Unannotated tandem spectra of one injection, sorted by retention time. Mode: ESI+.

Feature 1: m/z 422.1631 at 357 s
strong (>30%): 270.1408
medium (5-30%): 242.1087 256.1244 257.1320 271.1430 284.1565 342.1632 344.1780
weak (<5%): 282.1390 328.1458

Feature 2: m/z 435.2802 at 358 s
strong (>30%): 116.0162 131.0894 133.1022 165.0279 174.9968 184.0747 227.1112 237.2228 241.2033 318.2792 331.2204 337.2059 358.2451 375.2481 376.2580 433.2661
medium (5-30%): 273.1842 293.1491

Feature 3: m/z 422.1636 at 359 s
strong (>30%): 270.1414
medium (5-30%): 242.1116 256.1245 271.1440 284.1570 342.1600 344.1779
weak (<5%): 201.0827 257.1303 285.1630

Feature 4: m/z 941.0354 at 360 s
strong (>30%): 187.1089
medium (5-30%): 84.0822 104.1088 129.1048 181.0955 184.0715 185.1289 188.1137 189.1223 200.1413 209.0895 210.1051 217.1991 298.1451 316.1475 415.1735 540.3092 547.9190

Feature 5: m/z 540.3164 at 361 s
strong (>30%): 184.0754
medium (5-30%): 79.0551 104.1074 133.1032 140.0753 146.9795 177.1710 199.0388 203.1858 209.0876 307.1382 335.2516 437.2159 481.1783 481.2363 482.2335 538.2037

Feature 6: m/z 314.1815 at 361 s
strong (>30%): 131.0509 138.0922
medium (5-30%): 103.0563 104.0560 105.0710 129.0710 132.0519 135.0466 143.0893 157.0642 161.0616 171.0813 187.0777 187.1541 271.1227
weak (<5%): 155.0563 156.0763 182.0999

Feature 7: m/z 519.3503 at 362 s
strong (>30%): 141.0676 184.0750
medium (5-30%): 104.1079 124.9999 185.0813 264.2740 265.2725 417.3166 431.2449 517.3559
weak (<5%): 202.0140 282.2824

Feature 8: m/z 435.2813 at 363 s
strong (>30%): 295.1507 333.2418 357.2426 357.2761 375.2538 413.2342 431.2433
medium (5-30%): 121.1015 147.0474 215.1802 296.1568 321.1691 334.2415 358.2369 358.2922 377.2704 414.2342 432.2580

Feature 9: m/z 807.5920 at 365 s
strong (>30%): 415.2822
medium (5-30%): 357.2798 416.2857 433.2928
weak (<5%): 417.2888

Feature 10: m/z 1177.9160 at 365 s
strong (>30%): 357.2788
medium (5-30%): 339.2688 358.2827 375.2893
weak (<5%): 785.5928

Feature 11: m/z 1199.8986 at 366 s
strong (>30%): 415.2816
medium (5-30%): 416.2848 433.2924 807.5744
weak (<5%): 808.5786

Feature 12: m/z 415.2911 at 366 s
strong (>30%): 119.0882 133.1036 135.1210 161.1403 175.1494 201.1664 357.2821 413.2692
medium (5-30%): 109.1016 121.1022 147.1164 163.1507 177.1272 215.1820 221.1587 229.1905 261.1847 397.3188

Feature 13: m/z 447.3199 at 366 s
strong (>30%): 173.1330 187.1490 297.2220 315.2333 411.2888 429.2986
medium (5-30%): 133.1018 145.1025 159.1192 161.1349 185.1342 199.1483 215.1437 279.2112 316.2366 333.2432 412.2924 430.3081

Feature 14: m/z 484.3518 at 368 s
strong (>30%): 192.1032 211.1492 339.2672 448.3199 449.3210
medium (5-30%): 107.0854 135.1176 147.1212 149.1333 159.1157 161.1375 173.1360 187.1488 191.1470 201.1605 215.1835 229.1991 321.2614

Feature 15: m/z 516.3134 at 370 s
strong (>30%): 104.1076 146.9832 184.0746 457.2324
medium (5-30%): 311.2618 312.2651 413.2120 458.2336 516.3127
weak (<5%): 190.9675

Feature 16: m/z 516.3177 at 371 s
strong (>30%): 104.1081 311.2586 457.2321
medium (5-30%): 146.9823 184.0735 312.2607 458.2328
weak (<5%): 144.0814 240.0952

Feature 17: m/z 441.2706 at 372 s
strong (>30%): 98.9856 155.0129 299.2584
medium (5-30%): 156.0173 268.2636 300.2617
weak (<5%): 184.0767

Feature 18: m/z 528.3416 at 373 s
strong (>30%): 175.1502 177.1264 201.1650 215.1812 236.0928 339.2664 492.3105 493.3169
medium (5-30%): 121.1016 135.1164 147.1178 149.1337 161.1331 229.1586 243.2105 290.1399 321.2577 340.2739

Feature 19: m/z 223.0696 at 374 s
strong (>30%): 191.0029 207.0377 209.0095
medium (5-30%): 155.0170 167.0558

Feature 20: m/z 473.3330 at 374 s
strong (>30%): 178.0505 196.0619 199.0210 217.0373 299.2563 471.2966
medium (5-30%): 98.9818 119.0842 133.1007 160.0417 161.1340 162.1377 165.0946 175.1412 211.1488 257.2231 283.2456 300.2616

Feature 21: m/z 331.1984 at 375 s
strong (>30%): 215.1070 225.1287 285.1862
medium (5-30%): 147.1203 149.0618 173.0585 187.1273 191.1073 192.1081 197.0960 203.1093 205.1232 207.1180 216.1128 217.1229 243.1385 257.1931 267.1779

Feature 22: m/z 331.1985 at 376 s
strong (>30%): 215.1080 267.1753 285.1857
medium (5-30%): 173.0602 183.0821 187.0761 191.1081 197.0970 203.1077 205.1238 211.1132 216.1118 217.1229 225.1287 229.1230 243.1386 268.1772 286.1884

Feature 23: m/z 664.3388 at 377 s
strong (>30%): 285.1854 286.1877 331.1910
medium (5-30%): 191.1093 215.1073 243.1407 267.1748 268.1743 289.1467 303.1978 332.1935 333.2003 334.1416 335.1465 335.2199 337.1039 337.2357 622.0269

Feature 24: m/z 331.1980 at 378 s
strong (>30%): 215.1079 267.1758 285.1861
medium (5-30%): 149.0614 173.0614 183.0824 187.0768 191.1079 197.0976 203.1082 205.1236 216.1114 217.1231 225.1286 229.1239 243.1390 268.1786 286.1899

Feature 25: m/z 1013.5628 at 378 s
strong (>30%): 353.1718
medium (5-30%): 354.1758 371.1835

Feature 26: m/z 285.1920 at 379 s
strong (>30%): 173.0612 197.0968 215.1082 225.1297
medium (5-30%): 149.0650 169.1030 187.0768 191.1047 196.0916 197.1327 198.1002 200.0806 209.0877 216.1132 227.1065 243.1386 267.1744 285.1884

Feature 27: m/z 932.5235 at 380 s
strong (>30%): 187.1118 371.1327 484.2243 494.3222
medium (5-30%): 129.1005 171.1157 188.1204 203.1413 209.0928 228.1406 274.0896 337.2669 341.2221 343.1378 372.1346 462.2562 467.1921 597.3062

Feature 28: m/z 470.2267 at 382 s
strong (>30%): 163.0407 189.0917 201.0935 257.1557
medium (5-30%): 109.1029 135.0474 136.0427 147.0452 153.0513 161.0644 173.0987 175.0773 176.0835 187.0754 196.0643 202.1003 205.0511 258.1541

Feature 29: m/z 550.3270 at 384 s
strong (>30%): 532.3024
medium (5-30%): 184.0738 339.2715 397.2768 492.3081 493.3011 514.2933 515.3126 533.3099 534.3063 548.2713
weak (<5%): 173.1420 187.1470 520.3434

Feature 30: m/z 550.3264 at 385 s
strong (>30%): 532.3024 533.3063
medium (5-30%): 184.0761 255.2121 321.2569 339.2666 397.2706 492.3132 514.2997 534.3092 546.2294 548.2680
weak (<5%): 149.1337 493.3196 504.2723

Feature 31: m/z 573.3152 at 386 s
strong (>30%): 313.2743
medium (5-30%): 155.0111 314.2768
weak (<5%): 98.9855 239.2383

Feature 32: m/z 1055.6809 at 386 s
strong (>30%): 492.3105
medium (5-30%): 339.2679 493.3135 510.3217 511.3223 528.3308 529.3359
weak (<5%): 494.3166

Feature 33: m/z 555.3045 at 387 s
strong (>30%): 155.0113 313.2738
medium (5-30%): 98.9857 239.2366 317.0672 552.3257
weak (<5%): 156.0177 184.0699 240.2373 314.2772 393.2358 546.2260

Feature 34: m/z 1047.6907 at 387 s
strong (>30%): 184.0740 520.3393
medium (5-30%): 521.3402
weak (<5%): 185.0776

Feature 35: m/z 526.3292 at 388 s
strong (>30%): 161.1341 215.1790 236.0928 337.2512 339.2665 492.3102
medium (5-30%): 135.1181 136.0408 147.1182 175.1481 177.1281 203.1440 211.1481 213.1654 229.1588 257.1939 321.2552 493.3161

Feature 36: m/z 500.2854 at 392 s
strong (>30%): 337.2733 457.2322
medium (5-30%): 176.9944 195.0057 377.2653 439.2188 458.2308 473.1934 474.2100
weak (<5%): 228.9766 313.2691 440.2166 459.2191

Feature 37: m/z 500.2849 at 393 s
strong (>30%): 337.2747 457.2331
medium (5-30%): 98.9872 120.9670 176.9914 195.0023 203.1770 216.0638 228.9766 330.2842 337.2079 338.2787 361.2807 377.2693 439.2218 458.2332 473.1953 474.2221

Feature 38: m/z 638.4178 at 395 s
strong (>30%): 134.0626 152.0706
medium (5-30%): 135.0662 153.0783 245.0638 441.3470 602.0425
weak (<5%): 102.0517 187.1462 223.1676 339.1949 339.2256 363.2726 469.3284

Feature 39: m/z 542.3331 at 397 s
strong (>30%): 483.2478
medium (5-30%): 104.1080 146.9831 184.0750 337.2740 484.2516
weak (<5%): 485.2533

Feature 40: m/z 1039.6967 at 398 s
strong (>30%): 520.3388
medium (5-30%): 104.1079 184.0746 502.3286 521.3423
weak (<5%): 522.3452

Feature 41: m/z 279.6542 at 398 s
strong (>30%): 104.1085 184.0749 190.9646 216.9805
medium (5-30%): 112.9906 125.0008 131.0008 136.9326 149.0151 154.9421 162.9500 172.9550 180.9595 192.9603 198.9691 210.9708 228.9800 240.0976

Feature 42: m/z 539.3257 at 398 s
strong (>30%): 104.1084 483.2468
medium (5-30%): 146.9829 184.0753 337.2062 337.2734 473.1955 484.2496 502.3268

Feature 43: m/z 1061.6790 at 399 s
strong (>30%): 104.1081 483.2492 520.3392 542.3222 544.3389
medium (5-30%): 184.0748 484.2514 521.3428 543.3256 545.3423
weak (<5%): 502.3292

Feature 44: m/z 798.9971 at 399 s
strong (>30%): 104.1078 483.2479
medium (5-30%): 86.0971 105.1132 184.0741 337.2761 473.1966 484.2545 499.2104 502.3315 520.3340 542.3271 543.3282 558.2841
weak (<5%): 198.0900 521.3515

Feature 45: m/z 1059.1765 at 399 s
strong (>30%): 104.1081 184.0747 483.2466 520.3398 542.3209 544.3383
medium (5-30%): 484.2511 502.3267 534.3541 543.3243
weak (<5%): 526.3279 545.3475

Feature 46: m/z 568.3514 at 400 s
strong (>30%): 184.0745
medium (5-30%): 104.1082 146.9828 185.0785 507.2473 508.2495

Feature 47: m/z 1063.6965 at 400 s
strong (>30%): 104.1079 184.0744 520.3383 544.3394
medium (5-30%): 502.3301 521.3436 522.3447 542.3181 545.3417 546.3510 566.3176
weak (<5%): 105.1123 185.0796 483.2446 526.3275

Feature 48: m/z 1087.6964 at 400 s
strong (>30%): 184.0747 544.3392
medium (5-30%): 104.1081 520.3353 542.3215 545.3431 546.3453 566.3204 568.3403
weak (<5%): 483.2485 507.2506 526.3306

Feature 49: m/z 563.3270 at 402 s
strong (>30%): 104.1077 507.2477
medium (5-30%): 107.0859 121.1013 146.9830 165.0914 184.0714 254.9907 309.0818 343.2072 361.2864 461.1906 507.1616 508.2797 526.3393

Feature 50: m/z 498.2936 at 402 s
strong (>30%): 144.0830 313.2749
medium (5-30%): 88.0436 98.9839 109.1028 155.0115 173.0229 184.0752 239.2372 257.2492 278.2491 280.2615 314.2808 326.2641 379.3189
weak (<5%): 106.0491 198.9707

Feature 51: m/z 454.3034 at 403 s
strong (>30%): 155.0114 313.2746
medium (5-30%): 98.9860 119.0880 145.1012 161.1311 163.1520 168.1158 177.0893 187.1505 189.1636 201.1675 203.1833 214.1200 239.2391 257.2456 282.2795 314.2804

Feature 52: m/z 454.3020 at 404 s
strong (>30%): 313.2747
medium (5-30%): 95.0873 98.9869 155.0121 201.1657 257.2489 282.2777 314.2769
weak (<5%): 161.1331 239.2359

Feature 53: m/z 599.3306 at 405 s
strong (>30%): 339.2885
medium (5-30%): 155.0070 173.0196 265.2510 340.2955
weak (<5%): 98.9862

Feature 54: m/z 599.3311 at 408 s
strong (>30%): 339.2899
medium (5-30%): 135.1180 155.0128 261.0334 265.2564 340.2913
weak (<5%): 98.9862 173.0212

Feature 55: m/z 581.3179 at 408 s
strong (>30%): 155.0119 331.2160 339.2875
medium (5-30%): 98.9852 109.1045 121.1034 135.1181 149.1373 181.0264 184.0750 198.9768 216.9883 240.1024 247.2429 265.2523 313.1998 317.0620 340.2895

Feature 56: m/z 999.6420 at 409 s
strong (>30%): 187.1496 201.1650 235.1337 391.2992 437.3036 453.2986 481.2946
medium (5-30%): 175.1499 189.1642 191.1804 203.1789 409.3086 419.2935 435.2894 438.3100 439.3179 455.3139 518.3229

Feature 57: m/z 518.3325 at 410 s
strong (>30%): 146.9824 184.0748 313.2735 459.2478
medium (5-30%): 104.1075 125.0020 240.1004 314.2787 460.2500
weak (<5%): 86.0964 239.2370 257.2460

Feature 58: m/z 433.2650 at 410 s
strong (>30%): 105.0695 165.0941 184.0718 240.1045 331.2224 355.2263 356.2310 373.2407
medium (5-30%): 85.0286 107.0546 113.0589 139.0865 152.0829 170.1104 175.1127 195.0732 199.1507 230.1647

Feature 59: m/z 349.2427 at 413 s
strong (>30%): 95.0845 98.9750 153.0107 204.1103 289.2181
medium (5-30%): 99.9774 105.0676 116.9879 120.9728 149.0229 163.0759 176.0294 245.1113 245.1355 287.1425 289.1884 305.1830 323.1866

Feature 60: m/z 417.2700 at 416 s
strong (>30%): 315.2325 316.2327 357.2339
medium (5-30%): 93.0739 113.0627 119.0912 123.1177 125.0252 174.9951 185.1273 187.1486 211.1553 225.1631 256.1176 282.1319 296.1524 324.1442 339.2292

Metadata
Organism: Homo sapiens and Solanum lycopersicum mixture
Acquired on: maXis
Extract: 70/30 methanol/water, SPE Oasis HLB
Material: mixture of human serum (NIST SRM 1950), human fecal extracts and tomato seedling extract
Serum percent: 50
Study: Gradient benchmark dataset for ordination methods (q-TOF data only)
